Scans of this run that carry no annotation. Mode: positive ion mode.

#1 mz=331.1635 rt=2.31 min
84.0792 6
86.0937 8
94.0992 6
123.0856 9
136.0656 9
147.1156 7
149.0582 25
151.0792 8
174.9778 5
183.0018 7
194.1122 5
203.0910 7
205.0417 5
219.8757 8
222.9146 6
229.0948 9
246.0289 7
248.2469 7
252.9059 5
287.1996 6
300.1774 6
306.0932 6
309.8080 10
312.2439 7
321.1523 6
321.1891 6
329.2027 6
331.1655 100

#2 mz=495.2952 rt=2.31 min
81.0282 9
120.0583 12
128.1165 8
147.0458 26
155.1174 8
169.1355 10
202.0929 11
203.1172 13
229.2012 21
237.8763 9
239.1786 8
247.8822 11
251.0763 16
253.1491 17
275.1841 9
291.0656 13
326.0155 10
357.1264 11
366.0436 13
387.9160 10
417.8991 15
421.8481 9
467.1173 9
474.1884 11
488.5000 9
491.9342 13
493.2802 82
495.3003 100

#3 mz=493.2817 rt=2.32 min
117.0344 7
169.1300 8
172.9448 11
177.0687 7
218.1140 9
251.0730 17
257.0913 9
265.0851 9
279.1502 7
289.0284 7
290.1189 6
291.0510 9
295.1984 9
307.1248 8
316.0364 6
334.1068 11
346.0388 7
349.6552 7
379.0826 8
404.8272 7
422.2029 15
439.2406 8
449.9707 6
452.2969 7
459.2006 8
470.2007 11
490.7427 7
493.2848 100

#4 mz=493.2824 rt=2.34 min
98.0970 9
129.1268 10
132.0963 11
147.0428 12
155.1179 18
185.0555 10
196.0960 11
214.1906 14
244.1444 8
251.0703 17
260.0846 8
265.0855 27
269.9699 9
295.0177 10
304.9254 9
308.1020 13
315.9341 8
322.1439 11
323.1561 10
357.1396 10
419.2083 12
424.0546 11
440.4801 9
447.3372 11
458.1782 12
475.7609 8
491.2446 13
493.2841 100

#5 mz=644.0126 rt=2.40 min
110.0707 5
128.0340 4
205.0665 4
215.0526 5
225.0837 4
238.9742 5
256.1215 4
421.1739 4
438.9787 5
446.0865 4
449.1676 4
469.7462 5
492.7638 4
497.0599 4
500.5843 5
511.7012 6
520.1066 4
531.9469 4
536.9518 5
548.6219 4
565.2699 5
601.9752 4
602.0154 7
603.0186 5
622.0073 5
641.0010 12
641.5078 6
644.0135 100

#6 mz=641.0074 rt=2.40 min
158.9027 41
186.0791 21
207.0663 22
247.9298 22
253.0407 32
279.0119 39
290.0073 26
310.1348 23
350.8726 23
361.7451 41
367.0307 33
371.9788 33
374.0526 22
400.0612 26
425.1633 36
443.2632 31
455.1607 28
488.1886 37
489.5331 23
518.0013 34
529.5743 50
596.6294 30
602.0139 37
602.0958 28
603.2388 24
618.6006 34
621.9930 29
641.0041 100

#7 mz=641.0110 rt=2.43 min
145.9992 54
229.0656 71
231.0435 54
248.9804 59
265.9442 56
267.1917 61
287.1058 71
290.9275 56
299.9062 71
324.0629 100
412.6875 73
422.0937 88
423.1307 83
427.2136 68
445.7588 83
463.1978 66
505.2487 78
547.5349 56
578.2264 61
588.1479 73
601.9722 63
602.0145 80
603.0402 90
605.6606 61
617.9654 71
635.9625 73
637.9658 85
641.0099 93

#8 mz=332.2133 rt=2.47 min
85.0258 21
86.0321 28
87.0966 26
109.0274 26
110.0705 24
112.9897 22
123.1139 26
126.0980 19
149.0605 54
153.0941 36
157.0891 23
171.1024 33
173.1313 71
177.0072 19
197.0195 25
201.1212 100
202.1283 36
205.0152 25
208.0784 26
209.0098 21
210.1117 25
215.0856 20
216.0615 19
240.1063 25
246.1182 21
248.0936 29
278.9408 20
316.1635 38

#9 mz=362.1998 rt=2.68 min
85.0290 8
101.0027 5
107.0860 5
133.0260 6
141.0530 6
149.0964 8
155.0929 5
156.0314 7
159.0929 5
165.0797 6
166.0835 8
172.0519 4
181.0012 6
183.0830 6
187.1126 5
209.0538 6
219.8320 6
224.0578 5
241.1138 6
255.1689 6
294.3108 6
309.3352 6
318.0255 5
338.0595 5
339.0134 5
352.6783 5
353.7293 5
362.1989 100

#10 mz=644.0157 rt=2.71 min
108.0574 6
129.0994 4
141.1010 6
187.1254 5
187.9422 5
234.9745 6
268.9261 5
344.1263 6
349.3318 6
395.9521 5
408.7767 5
420.0744 5
436.5023 6
443.4262 5
454.1090 6
491.1236 5
518.8726 7
553.0499 7
562.4753 6
602.0145 9
614.6952 5
638.9655 8
640.9545 5
641.0016 15
641.4948 12
642.2747 8
642.4976 5
644.0101 100

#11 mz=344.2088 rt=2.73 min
95.0725 7
95.0881 8
105.0329 7
119.0868 10
120.0797 6
125.0797 6
137.0954 23
143.0630 8
145.1390 8
155.0645 8
155.1123 8
157.0949 10
163.0814 10
165.0902 15
170.0247 6
185.1673 26
213.1627 30
224.1103 8
225.1336 10
239.1286 8
257.0507 6
270.1225 6
285.1337 7
300.0374 6
312.9804 7
323.2073 8
338.0871 6
344.2092 100

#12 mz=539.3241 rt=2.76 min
119.0501 5
147.0430 47
171.1511 13
172.1511 8
183.0108 4
197.0253 4
205.1325 4
206.1179 19
224.0329 3
230.9148 4
243.1726 4
244.0763 4
247.0191 4
277.1937 13
277.7361 7
278.1953 7
302.1824 3
351.8412 4
355.2120 5
393.2829 6
394.2937 4
421.0914 4
455.1207 4
458.0500 4
472.1491 4
504.3532 4
537.2823 8
539.3258 100

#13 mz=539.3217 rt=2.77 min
100.0724 3
119.0499 2
147.0437 13
148.0515 2
171.0711 2
171.1523 10
177.0547 3
201.1293 2
204.0189 2
206.0586 2
206.1192 9
211.1475 2
239.9031 2
277.1911 11
279.1359 3
285.7359 3
288.0929 2
318.1874 3
375.2745 3
393.2872 7
394.2936 4
408.9679 2
423.2253 6
427.0945 2
433.8521 2
522.2379 2
526.2219 2
539.3226 100

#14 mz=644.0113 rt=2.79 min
141.0754 5
187.1066 19
203.9490 4
245.0355 4
266.9852 4
292.0814 5
309.9721 5
318.9389 4
325.1825 6
361.2640 5
415.4297 5
423.9452 5
426.0145 6
430.0829 4
442.8543 5
452.9078 5
456.3098 6
508.1431 5
522.5490 6
533.0961 5
548.0518 4
562.1086 4
602.3293 4
626.3158 8
634.1573 5
641.0024 12
642.3471 5
644.0095 100

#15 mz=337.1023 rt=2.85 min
86.0943 6
113.0588 6
114.0911 6
122.0644 6
153.0904 6
163.1123 5
176.0734 7
183.0845 8
184.0984 5
187.0632 5
187.1165 5
200.1306 6
210.0456 5
226.0711 6
253.1335 6
255.0265 11
261.1657 5
265.1395 8
274.9047 5
280.1205 8
295.1995 8
295.9208 7
299.1026 6
305.2300 5
310.6966 7
311.0143 5
318.1545 5
337.1053 100

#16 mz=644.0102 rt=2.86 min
127.0415 7
127.0892 6
150.0572 7
267.9309 5
270.9857 6
311.0788 7
313.9810 5
329.1772 6
340.1706 5
402.0987 5
406.4499 5
409.8819 5
440.4314 5
449.1575 5
498.9056 5
502.5470 9
521.1355 6
530.6248 8
539.2209 5
562.0099 5
565.5667 4
569.1451 4
578.0483 5
581.0007 5
597.4368 5
619.6491 5
641.0229 13
644.0162 100

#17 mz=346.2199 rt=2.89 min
85.0247 60
95.0499 58
101.0689 51
111.1165 91
116.0351 73
136.0643 58
139.0898 58
139.1201 96
144.1034 80
161.1284 64
167.0820 67
201.1312 71
203.1291 100
223.0699 58
229.0008 51
240.0522 58
241.0879 91
256.1276 71
257.0607 51
278.1777 67
285.2612 51
289.1256 67
304.1018 56
321.9688 58
322.9750 53
329.1518 58
330.2643 56
338.2158 53

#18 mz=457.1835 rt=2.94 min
87.0967 5
164.0683 14
191.0679 5
200.0842 5
211.1073 5
212.1222 5
223.1549 6
227.1830 5
228.0030 4
228.0772 14
229.0724 11
249.0920 4
252.1078 5
272.0830 9
314.0919 14
328.1084 5
332.0996 100
333.1012 21
364.6984 5
385.3907 6
388.4371 4
391.1844 4
396.0760 5
415.0516 6
419.3163 5
421.5019 6
428.1877 5
457.1804 10

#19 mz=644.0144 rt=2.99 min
153.1065 8
158.0935 8
192.0852 9
197.0805 8
276.1446 8
284.1761 9
340.2065 8
344.1423 8
358.9375 8
374.8852 9
397.6614 11
419.8734 9
443.2459 9
447.9720 9
461.5580 8
463.1476 8
470.8198 8
471.6749 8
485.7144 9
546.4331 9
555.1550 9
557.1034 8
587.9268 10
602.0067 18
633.9602 10
641.0098 32
641.9970 9
644.0107 100

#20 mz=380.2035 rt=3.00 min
84.0911 7
86.0954 8
97.0434 6
116.0669 7
124.0766 22
142.0785 7
156.0754 10
171.0917 8
180.1022 100
181.1055 24
192.0519 6
207.0599 8
239.0620 9
244.0995 6
244.1385 8
260.1225 7
267.0672 8
300.7062 8
301.1108 6
301.1508 7
303.1683 100
304.1736 19
331.2231 13
334.8306 8
360.0046 8
361.1344 7
363.2122 13
370.0546 7

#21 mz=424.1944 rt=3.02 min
84.0832 16
86.0950 8
116.0692 10
121.0997 9
131.0847 8
144.9983 10
159.1011 9
162.9980 9
167.0748 8
180.1020 100
181.0903 22
182.0972 8
206.1007 8
212.1137 9
220.9403 8
237.0337 8
243.1117 9
243.9636 9
254.1674 8
262.8895 8
275.1931 10
282.1811 9
301.1520 19
303.1768 92
304.1416 8
304.1721 35
331.2115 12
331.4117 11

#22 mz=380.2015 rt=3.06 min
124.0771 13
136.0054 8
156.0874 6
180.1021 91
199.1554 8
211.0264 7
218.9677 6
255.1139 10
261.1599 7
266.1293 6
286.1313 8
289.1465 6
295.1878 9
303.1696 100
304.1720 27
309.2297 8
331.2267 8
344.1369 7
348.0824 10
359.1025 7
359.2265 7
361.0038 7
362.2266 9
363.0558 7
369.1356 7
372.9052 8
378.1858 7
380.2049 13

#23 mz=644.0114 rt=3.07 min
133.0898 8
146.0638 6
155.0843 7
185.0871 8
208.0937 8
242.1123 6
248.8824 7
252.0948 8
255.9935 7
279.0247 7
282.2816 7
300.9284 8
309.3792 8
418.8289 7
418.8750 7
486.0477 7
489.2606 6
491.4167 8
495.9828 6
550.0514 8
556.5709 8
574.7502 7
602.0251 30
607.2458 8
621.1346 7
636.7769 7
640.9927 10
644.0091 100

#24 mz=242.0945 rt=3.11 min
94.0662 7
123.1165 6
127.0075 6
137.0596 58
148.0572 7
154.8329 8
160.9922 19
169.0141 7
174.0395 6
174.9900 7
178.7967 8
178.9578 7
179.0018 22
181.0152 6
189.0717 15
195.0734 6
197.0101 15
197.0521 6
211.0746 14
213.0347 6
215.0203 23
218.0562 6
221.0859 7
222.0750 20
224.0782 7
229.0920 13
233.0887 7
242.0960 100

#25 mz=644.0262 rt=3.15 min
85.0819 51
110.0660 47
161.9519 58
181.1055 54
182.9962 49
241.1498 49
248.1087 61
263.1776 44
272.1835 60
282.0828 67
293.9577 49
356.2149 54
381.7615 46
396.1384 46
405.8118 53
440.0878 46
464.0481 44
503.5763 53
543.9260 46
547.0215 51
553.3120 51
580.6146 58
617.1849 67
618.2253 91
619.2022 49
622.0089 47
641.0038 100
642.2299 51

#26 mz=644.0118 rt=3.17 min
143.0856 6
173.0181 5
181.0509 6
246.7896 5
247.1107 5
249.0279 5
271.1966 5
285.1655 5
339.1843 6
375.0610 5
410.3593 8
415.0442 6
416.2212 5
416.6769 6
453.3822 5
459.4924 5
503.0728 6
503.2957 6
545.1232 5
545.2083 5
545.3337 6
551.1681 5
562.9471 5
604.8607 6
627.7530 5
640.9980 31
642.0977 5
644.0137 100

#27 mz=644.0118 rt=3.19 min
215.1230 8
221.0131 14
229.0565 8
240.1043 9
258.1755 9
266.1165 10
316.1596 9
335.0200 11
351.1606 9
385.9906 11
397.1300 8
430.9007 10
435.9893 9
451.9908 13
475.1353 11
490.2332 10
506.2141 10
507.6717 9
519.9678 9
548.1864 10
601.0143 10
602.0332 14
613.3588 9
636.2896 12
641.0150 14
641.4959 12
642.4376 10
644.0095 100

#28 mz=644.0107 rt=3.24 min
233.1668 8
260.1275 7
267.9268 10
269.9333 7
321.9483 10
326.1557 9
347.1229 8
355.2318 9
403.8090 7
410.0367 7
426.2031 12
439.2273 9
472.5617 7
499.8918 9
531.3471 9
540.1752 7
553.9584 8
563.1544 9
564.0654 11
565.2464 8
566.5822 8
570.6536 8
571.0273 7
587.7629 9
592.0405 8
605.0150 7
641.0073 10
644.0076 100

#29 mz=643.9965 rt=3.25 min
165.9443 5
167.0212 5
223.0534 5
230.1524 6
264.0731 6
270.9149 6
345.1045 5
378.9519 6
407.7558 13
423.9840 8
429.9941 6
450.1041 5
461.4805 6
466.7292 5
474.4517 6
510.0714 5
511.4714 7
517.8644 5
552.6514 5
575.3535 5
600.3087 5
602.0181 15
602.1595 6
615.6122 6
620.9938 6
622.0034 7
641.0027 11
644.0051 100

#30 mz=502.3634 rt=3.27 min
126.0174 3
163.1150 3
173.1263 4
185.1324 3
194.0809 3
206.0359 3
211.1511 3
213.1653 5
220.1467 4
229.1603 4
237.1642 2
242.1712 3
278.9844 5
340.8188 3
347.9224 2
361.0583 3
383.1568 3
399.1319 2
448.3347 13
449.3275 3
457.9576 3
466.3416 13
467.3603 3
484.3549 6
485.3547 10
486.1952 5
494.5758 3
502.3654 100

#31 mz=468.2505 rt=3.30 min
129.1064 5
141.0672 5
179.0985 5
186.1105 5
211.1179 13
212.1272 13
225.1388 7
228.1223 7
243.0904 5
261.0902 6
269.1289 16
271.1526 6
285.1628 18
343.1608 15
344.1733 100
345.1321 5
345.1768 20
347.0852 5
408.1582 6
412.0153 6
425.2066 6
445.1332 5
452.2197 5
465.1947 7
466.2076 29
466.2418 12
466.2886 8
468.2497 79

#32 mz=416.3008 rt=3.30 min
85.0280 5
85.0639 5
120.0835 5
133.0832 5
137.0940 5
139.1129 5
147.0426 9
149.0956 5
167.0898 5
173.0123 5
222.0329 5
224.1294 5
243.0377 6
268.0094 6
269.0833 5
295.8012 7
299.1390 5
301.1248 5
321.2041 5
339.2324 5
356.0217 6
359.0778 5
372.8330 5
383.1433 5
402.1634 6
413.6913 6
414.2515 6
416.3021 100

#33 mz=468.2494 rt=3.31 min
124.0755 6
136.0839 5
159.0497 6
164.0732 4
197.1089 8
209.1180 5
210.1165 6
211.1279 6
212.1298 5
213.0004 5
225.1383 13
255.0679 7
267.1525 5
269.1299 11
270.1334 5
271.1428 12
282.1171 5
285.1584 26
286.1636 7
314.9795 7
343.1669 38
344.1753 100
345.1742 21
419.3528 5
465.2094 9
466.2284 16
466.3074 7
468.2468 84

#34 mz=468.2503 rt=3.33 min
86.0191 3
181.1113 4
197.1082 5
211.1259 12
211.2383 3
212.1295 3
219.0349 3
223.1268 4
225.1393 8
226.1424 3
256.1216 5
257.1891 3
269.1290 10
271.1426 4
283.1505 4
285.1614 25
286.1668 6
318.1813 3
326.1648 4
343.1657 15
344.1714 100
345.1762 20
346.1739 3
365.8368 3
453.2576 3
466.1834 4
466.2917 5
468.2480 73

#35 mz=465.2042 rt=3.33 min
99.9846 6
134.0989 5
154.0946 6
167.9969 6
174.2253 7
199.0751 6
203.0570 7
211.1250 32
225.1365 7
239.1524 5
269.1309 18
270.1397 6
271.1450 11
283.1384 17
284.1496 9
285.1566 63
299.1636 6
336.1577 7
343.1681 30
344.1195 7
344.1728 100
345.1756 6
371.8826 6
373.1528 7
389.7002 6
410.8825 6
430.9136 7
447.6743 6

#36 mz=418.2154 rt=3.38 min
146.0984 6
153.1746 9
180.1011 8
210.1176 8
219.0904 8
233.1100 14
234.1156 10
235.1233 18
249.1362 6
263.0467 7
264.0527 7
275.1674 6
283.1806 7
294.1354 100
295.1342 11
296.1424 7
296.9020 6
298.3270 7
348.8926 7
363.1526 11
365.0265 7
368.1807 8
375.1277 6
376.9695 8
401.1765 8
416.2691 21
416.3009 12
418.2136 71

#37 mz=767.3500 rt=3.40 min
84.0469 7
263.0464 9
277.1417 10
326.1798 7
339.8633 7
363.1258 9
372.9300 7
410.1837 7
435.0186 7
450.3013 7
453.0136 7
458.9574 8
484.0174 9
490.4983 7
505.0644 9
519.1976 100
520.2047 24
562.2187 8
572.6540 7
615.0764 7
616.7329 7
643.2924 16
718.3521 8
731.3515 7
750.1319 7
751.2897 8
765.3922 8
767.3511 27

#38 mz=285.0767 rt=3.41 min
83.0857 3
85.1000 3
97.0956 4
107.0840 3
125.0949 3
163.0721 3
167.0935 3
169.0599 6
172.0988 4
178.9274 3
179.1429 4
197.0618 7
201.0596 4
209.0594 5
210.1063 3
214.0654 3
223.1380 4
229.0803 3
242.0554 10
243.0338 4
257.0859 4
261.1535 4
265.2509 3
267.1517 3
268.0790 3
270.0580 15
271.0575 4
285.0774 100

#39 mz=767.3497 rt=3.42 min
201.0748 9
231.1697 10
249.0123 9
265.9234 8
343.1411 9
343.1695 10
372.1319 8
374.0265 11
385.1808 11
429.2506 9
432.1624 8
519.1989 100
520.1973 31
521.1906 9
537.2716 9
551.0770 9
558.3587 9
559.3480 10
562.1891 9
583.3700 9
584.8636 10
641.2661 12
643.2448 10
708.1581 11
717.2425 9
731.8376 13
745.2336 9
765.0746 9

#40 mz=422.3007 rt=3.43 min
112.0853 10
138.0735 6
157.0192 6
173.0303 6
176.0895 5
180.1052 16
181.1059 6
244.0764 6
251.1347 6
266.1479 6
281.1682 6
295.0690 6
295.1820 7
303.1303 6
331.2188 19
346.1404 5
359.2021 6
361.1959 7
367.6508 6
369.2499 6
386.2843 6
387.1886 6
403.2613 5
405.7480 8
410.4785 7
418.3507 6
420.2374 5
422.3061 100

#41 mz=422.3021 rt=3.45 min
95.0632 3
98.9858 3
107.0502 4
111.0333 3
112.0856 3
113.0691 3
120.0797 4
121.1024 3
126.0243 4
147.1166 3
180.1024 6
208.1023 4
211.1471 3
259.9819 3
295.1392 3
301.2515 3
303.1681 8
331.2139 5
335.2632 4
375.6865 4
384.4222 3
391.1563 3
405.2814 5
406.2732 3
407.2859 4
420.2306 4
420.2800 4
422.3030 100

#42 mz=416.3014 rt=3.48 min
85.0326 11
99.9687 7
110.9752 7
130.0688 7
132.0451 6
135.1173 6
137.1317 9
162.0944 6
162.1085 6
169.0698 6
171.0649 7
173.9627 9
180.1052 6
180.9722 8
192.9100 7
220.0963 8
249.1075 12
249.1570 7
250.1417 7
274.1008 6
291.1424 9
294.1388 63
354.2534 9
371.2112 6
385.1462 7
414.2151 8
414.2798 8
416.2993 100

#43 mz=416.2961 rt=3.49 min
81.0685 11
103.1204 11
130.0922 7
131.0031 8
131.0861 8
133.0897 8
145.0878 10
159.0867 9
188.1069 17
193.0966 9
196.0019 8
254.1393 9
272.1418 11
290.0603 10
290.1088 31
290.1509 8
294.1458 15
295.1457 17
321.2085 8
339.2230 11
348.2800 9
355.1888 11
369.0220 9
392.7463 8
407.3768 8
409.2468 9
414.2329 9
416.3012 100

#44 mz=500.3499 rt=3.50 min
112.0832 8
120.0788 11
150.9687 8
211.1446 8
224.1277 9
244.9833 8
250.9578 9
275.1202 12
289.1527 12
297.0561 10
305.0580 10
322.0750 10
323.1902 9
323.2440 10
324.1705 12
358.2760 8
359.0799 9
388.6544 11
394.2106 10
429.6801 10
455.6588 11
466.1625 14
467.1958 8
480.2872 9
480.7876 9
482.3353 12
483.3473 23
500.3519 100

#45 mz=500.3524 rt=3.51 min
112.0899 17
124.0761 5
136.0641 7
141.1037 7
158.0234 5
164.1073 5
183.1152 5
194.0787 7
197.1233 8
212.1015 6
224.1304 5
237.0912 7
238.1414 7
254.1513 6
269.1736 5
288.2020 5
303.1257 5
377.1613 6
394.1571 8
408.0266 6
433.1522 7
437.4385 7
443.8010 8
458.4698 7
465.1281 7
482.3318 14
484.3470 8
500.3467 100

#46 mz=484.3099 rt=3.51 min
115.0411 7
131.0847 8
139.0905 11
157.1042 8
172.0890 7
180.1018 16
189.1234 7
193.1349 8
200.1481 9
234.1203 7
250.0578 8
266.0858 7
274.0128 11
278.9489 8
285.9554 7
306.1650 7
331.0880 7
339.0621 7
352.1608 8
359.1630 9
365.2451 7
391.1172 7
414.3904 7
440.6582 7
442.1515 12
482.2578 8
482.3174 9
484.3035 100

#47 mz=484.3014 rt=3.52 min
87.1041 44
123.1204 31
150.0648 36
156.1078 31
159.1116 33
180.0977 100
228.0605 33
228.1088 34
247.1433 44
257.1244 31
268.1764 49
282.9362 46
283.1056 31
284.1060 34
317.8903 39
333.1248 31
359.1621 85
380.0983 29
385.1562 31
399.1695 38
423.2232 34
452.3167 34
465.1666 34
466.2285 30
481.3031 51
481.5208 30
481.8831 34
482.3046 65

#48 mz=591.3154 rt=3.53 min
107.0479 3
126.0163 4
147.9781 4
164.0667 5
180.1003 4
196.1003 4
212.1270 4
220.0698 4
254.7616 5
269.1288 6
279.0375 6
329.0699 4
343.1642 100
344.1636 16
345.1634 5
365.0867 4
412.4464 4
466.2395 5
467.2316 4
479.5798 4
532.5306 4
556.6539 4
558.2473 4
584.7834 6
589.2772 4
589.3071 12
589.3478 4
591.3170 44

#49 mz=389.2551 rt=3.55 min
111.1151 8
127.0584 7
129.0988 10
157.1217 8
168.0162 9
185.9415 8
203.0208 7
227.1324 7
231.1197 8
245.1600 8
248.1287 8
250.9897 9
261.9106 7
266.1784 8
273.1309 8
301.1744 10
324.6805 8
325.1745 8
325.6702 8
357.0828 7
359.0932 9
359.6583 14
369.0217 8
371.2508 9
374.7908 12
380.0161 9
387.2290 16
389.2523 100

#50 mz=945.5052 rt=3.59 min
123.1180 9
141.0200 18
159.0294 19
163.0645 13
206.1981 10
207.1797 11
215.1772 9
233.1858 10
313.2477 11
321.0856 12
339.1003 12
357.1161 12
421.3494 63
422.3511 17
423.3612 20
439.3581 97
440.3615 32
457.3756 18
489.1616 8
535.3784 11
571.4022 24
589.4175 15
590.4251 14
597.3816 31
766.4453 8
781.4422 10
783.4572 18
945.5107 100

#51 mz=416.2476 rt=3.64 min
85.0170 3
85.0276 5
101.0461 6
126.0939 3
140.0244 3
156.0867 4
159.1174 4
162.0978 8
162.1203 4
166.0876 4
183.0919 4
264.1266 3
289.1262 6
290.1012 13
291.1088 5
292.1181 6
298.6810 3
324.1522 5
345.6916 3
356.1337 3
370.0089 3
373.2864 4
376.4402 4
381.1152 5
386.1996 4
386.7491 4
409.9142 3
416.2474 100

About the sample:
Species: Homo sapiens
Mass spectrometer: impact
Method: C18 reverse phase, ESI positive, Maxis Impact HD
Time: day 2
Material: feces
Extract: ethanol-water (9:1)
Clinical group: healthy
Dataset: Malawi Legume Study
Keywords: Stool, metabolomics
